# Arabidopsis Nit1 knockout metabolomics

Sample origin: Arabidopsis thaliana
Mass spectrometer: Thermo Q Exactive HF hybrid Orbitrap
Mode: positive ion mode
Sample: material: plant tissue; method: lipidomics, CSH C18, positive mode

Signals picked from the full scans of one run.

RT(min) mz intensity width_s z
0.40 150.0949 6.2e5 1 -
0.40 610.2135 6.0e5 2 -
0.40 526.0366 5.8e5 1 -
0.40 437.0784 5.7e5 2 -
0.41 206.8861 5.2e6 1 -
0.41 317.1152 5.1e6 3 1
0.41 173.1399 4.5e6 2 -
0.41 223.8762 3.8e6 2 -
0.41 307.1768 2.1e6 2 -
0.41 122.9246 2.0e6 1 -
0.41 145.1449 2.0e6 2 -
0.41 538.1328 1.6e6 2 1
0.41 222.9884 1.5e6 2 -
0.41 391.7989 1.3e6 1 -
0.41 273.9735 1.3e6 2 -
0.41 291.8636 1.3e6 1 -
0.41 141.9130 1.2e6 2 -
0.41 416.9989 1.2e6 2 -
0.41 230.0978 1.0e6 2 -
0.41 150.0776 9.3e5 2 -
0.41 156.0422 8.8e5 2 -
0.41 241.1548 8.1e5 2 -
0.41 248.2082 7.1e5 1 -
0.41 208.9727 7.1e5 2 -
0.41 160.1082 6.7e5 2 -
0.41 291.1818 6.0e5 2 -
0.41 252.0457 4.1e6 2 1
0.41 151.0354 2.0e6 3 1
0.41 132.1263 1.9e6 2 -
0.41 188.1759 1.7e6 2 -
0.41 130.0977 1.4e6 2 1
0.41 233.1321 1.3e6 2 -
0.41 236.9051 1.3e6 2 -
0.41 299.0530 1.3e6 4 -
0.41 132.1020 1.2e6 4 -
0.41 202.0300 1.1e6 2 -
0.41 129.0367 1.1e6 2 -
0.41 189.1599 9.1e5 2 -
0.41 213.0750 7.0e5 2 -
0.41 133.0608 6.5e5 4 -
0.41 147.1175 6.1e5 2 -
0.41 457.2338 5.0e5 2 -
0.42 189.0525 4.8e6 2 -
0.42 166.0864 2.6e6 4 -
0.42 198.0351 2.3e6 2 -
0.42 148.1140 2.1e6 2 -
0.42 233.0788 1.7e6 2 -
0.42 147.0475 1.7e6 2 -
0.42 220.1181 1.7e6 5 -
0.42 136.0619 1.2e6 2 -
0.42 170.0038 1.2e6 2 -
0.42 203.0140 1.1e6 2 -
0.42 170.0663 1.1e6 3 -
0.42 139.0503 8.2e5 2 -
0.42 179.1180 7.5e5 2 -
0.42 258.0742 7.0e5 4 -
0.42 164.0741 6.9e5 4 -
0.42 239.1490 6.6e5 3 -
0.42 192.0768 6.3e5 2 -
0.43 129.0370 3.1e6 2 -
0.43 191.1214 1.7e6 3 -
0.43 195.1229 1.7e6 2 -
0.43 151.0966 1.2e6 2 -
0.43 132.0478 9.4e5 2 -
0.43 147.0631 8.9e5 2 -
0.43 170.0812 8.5e5 2 -
0.43 245.0059 6.6e5 2 -
0.43 165.0581 6.5e5 3 -
0.43 277.0324 2.8e6 2 -
0.43 305.0999 1.0e6 4 -
0.43 229.0376 1.0e6 2 -
0.43 200.0739 9.9e5 2 -
0.43 275.0431 5.7e5 2 -
0.44 259.0482 3.1e6 2 1
0.44 323.0530 1.8e6 2 -
0.44 226.0663 1.3e6 1 -
0.44 389.1578 5.5e5 2 -
0.44 278.1238 4.9e5 2 -
0.45 559.2883 4.9e6 2 1
0.45 575.1764 4.2e6 3 1
0.45 174.0949 3.9e6 2 1
0.45 344.0535 3.5e6 2 1
0.45 829.2327 3.3e6 2 -
0.45 192.0656 2.7e6 2 -
0.45 392.0745 2.5e6 2 -
0.45 808.3033 2.4e6 2 1
0.45 561.3055 2.2e6 2 -
0.45 406.2078 1.9e6 2 1
0.45 349.1262 1.6e6 2 -
0.45 193.1260 1.4e6 2 -
0.45 427.1733 1.2e6 2 1
0.45 137.0963 1.2e6 2 -
0.45 302.1236 1.1e6 2 -
0.45 387.1418 1.1e6 2 -
0.45 319.1154 1.0e6 2 -
0.45 439.1371 9.7e5 3 -
0.45 371.1467 8.6e5 2 -
0.45 369.1911 8.4e5 2 -
0.45 162.0550 8.4e5 5 -
0.45 437.1212 8.2e5 2 -
0.45 439.2232 8.1e5 2 -
0.45 363.1420 7.5e5 1 -
0.45 257.1021 7.1e5 2 -
0.45 406.2440 6.8e5 2 -
0.45 423.1416 6.5e5 2 -
0.45 399.1537 6.4e5 2 -
0.45 378.0953 6.3e5 1 -
0.45 551.1166 6.3e5 1 -
0.45 379.0961 6.2e5 2 -
0.45 305.1499 5.8e5 2 -
0.45 418.2073 5.8e5 2 -
0.45 429.1888 5.5e5 2 -
0.45 328.1967 5.2e5 2 -
0.45 633.1461 5.0e5 2 -
0.45 229.1549 4.6e6 2 1
0.45 404.2282 4.1e6 2 1
0.45 464.2131 3.7e6 2 1
0.45 191.1431 3.5e6 2 1
0.45 209.1538 2.7e6 2 -
0.45 221.0923 2.7e6 2 1
0.45 371.2067 2.5e6 2 1
0.45 146.0605 2.2e6 2 -
0.45 404.1919 2.0e6 2 1
0.45 133.1012 1.8e6 2 -
0.45 387.2016 1.8e6 2 1
0.45 225.1486 1.7e6 2 1
0.45 432.2594 1.7e6 2 1
0.45 335.1603 1.6e6 2 -
0.45 218.1211 1.5e6 2 -
0.45 163.1330 1.5e6 14 -
0.45 538.1328 1.4e6 2 1
0.45 416.2644 1.2e6 2 -
0.45 239.0916 1.2e6 3 -
0.45 221.1211 1.2e6 1 -
0.45 191.0816 1.2e6 2 -
0.45 210.0621 1.2e6 2 -
0.45 610.2138 1.1e6 2 1
0.45 172.1333 1.1e6 2 -
0.45 427.1371 1.0e6 2 -
0.45 323.1240 9.9e5 2 -
0.45 503.3216 9.6e5 1 -
0.45 351.1554 9.5e5 2 1
0.45 180.1020 9.1e5 2 -
0.45 166.0158 8.4e5 1 -
0.45 189.1275 8.3e5 2 -
0.45 380.1920 7.8e5 2 -
0.45 195.0621 7.8e5 2 -
0.45 203.1102 7.7e5 1 -
0.45 373.1160 7.6e5 1 -
0.45 323.2584 7.1e5 1 -
0.45 191.1102 6.6e5 2 -
0.45 397.1263 6.3e5 2 -
0.45 209.1175 6.2e5 2 -
0.45 365.1709 6.1e5 2 -
0.45 167.1068 5.9e5 2 -
0.45 194.1176 5.9e5 3 -
0.45 233.1686 5.5e5 1 -
0.45 401.1217 5.5e5 2 -
0.45 302.1602 5.4e5 1 -
0.45 182.0813 5.4e5 2 -
0.45 557.2730 5.3e5 1 -
0.45 638.2453 4.9e5 1 -
0.45 393.1894 4.9e5 3 -
0.45 214.0741 4.8e5 6 -
0.46 240.0821 3.3e6 2 1
0.46 133.0761 2.7e6 2 1
0.46 409.1835 2.4e6 2 -
0.46 235.1806 2.2e6 2 -
0.46 259.1079 1.5e6 1 -
0.46 543.3143 1.1e6 2 -
0.46 297.0641 9.7e5 2 -
0.46 264.1809 9.3e5 2 -
0.46 813.2581 8.0e5 2 -
0.46 306.0974 7.2e5 2 -
0.46 279.0632 7.2e5 1 -
0.46 285.1099 6.5e5 2 -
0.46 201.0661 5.6e5 1 -
0.46 575.2834 5.3e5 1 -
0.46 355.0640 5.0e6 2 -
0.46 247.1840 3.8e6 2 1
0.46 353.1347 3.5e6 2 1
0.46 289.2310 1.5e6 2 -
0.46 144.0479 1.4e6 2 -
0.46 258.1339 1.3e6 2 -
0.46 138.1279 1.3e6 2 -
0.46 200.0177 1.1e6 2 -
0.46 247.1543 1.0e6 2 -
0.46 182.0272 8.0e5 2 -
0.46 203.1250 6.2e5 2 -
0.46 265.1408 5.3e5 1 -
0.47 205.0975 1.8e6 2 -
0.47 212.0921 1.6e6 2 -
0.47 235.1477 9.7e5 2 -
0.47 273.1238 9.2e5 2 -
0.47 286.1651 7.7e5 2 -
0.47 311.0794 7.3e5 1 -
0.47 200.1285 4.9e5 2 -
0.48 242.1753 4.0e6 2 1
0.48 128.0530 3.5e6 2 -
0.48 236.1132 1.8e6 2 -
